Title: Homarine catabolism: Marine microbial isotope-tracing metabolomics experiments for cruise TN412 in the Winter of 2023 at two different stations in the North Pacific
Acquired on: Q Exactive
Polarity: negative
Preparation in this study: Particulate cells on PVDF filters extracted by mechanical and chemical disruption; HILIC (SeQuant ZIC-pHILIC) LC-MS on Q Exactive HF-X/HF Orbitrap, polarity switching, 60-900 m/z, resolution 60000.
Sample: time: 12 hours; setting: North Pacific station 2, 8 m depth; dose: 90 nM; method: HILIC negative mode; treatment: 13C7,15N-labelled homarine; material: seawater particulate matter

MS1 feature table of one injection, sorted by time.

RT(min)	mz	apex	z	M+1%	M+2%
16.67	146.054	6.2e4	-	-	-
16.67	135.019	5.6e4	-	-	-
16.67	196.062	5.6e4	-	-	-
16.67	176.046	5.4e4	-	-	-
16.67	159.030	5.1e4	-	-	-
16.67	199.062	4.7e4	-	-	-
16.67	203.057	4.7e4	-	-	-
16.67	129.055	4.3e4	-	-	-
16.69	146.071	1.7e5	-	-	-
16.69	117.928	1.2e5	-	-	-
16.69	165.077	9.8e4	-	-	-
16.69	210.078	7.4e4	-	-	-
16.69	205.073	5.7e4	-	-	-
16.69	71.013	4.5e4	-	-	-
16.69	151.039	4.2e4	-	-	-
16.72	61.017	3.9e5	-	-	-
16.73	112.998	5.3e4	-	-	-
16.78	61.004	5.9e4	-	-	-
16.78	135.970	4.7e4	-	-	-
16.78	212.017	4.5e4	-	-	-
16.80	134.894	9.3e4	-	-	-
16.81	314.881	5.0e4	-	-	-
16.81	158.934	4.4e4	-	-	-
16.83	214.080	1.1e5	-	-	-
16.84	141.001	9.0e4	-	-	-
16.86	87.044	2.3e5	-	-	-
16.91	76.969	1.4e5	-	-	-
16.95	111.055	1.7e5	-	-	-
16.95	98.966	5.3e4	-	-	-
16.95	112.039	5.2e4	-	-	-
16.95	76.003	4.3e4	-	-	-
16.95	134.960	4.2e4	-	-	-
16.98	61.001	2.2e5	-	-	-
16.98	214.080	1.4e5	-	-	-
17.00	213.074	1.6e5	-	-	-
17.02	114.933	5.4e4	-	-	-
17.03	61.027	6.7e4	-	-	-
17.03	283.637	4.3e4	-	-	-
17.05	61.017	3.0e5	-	-	-
17.08	76.990	1.7e5	-	-	-
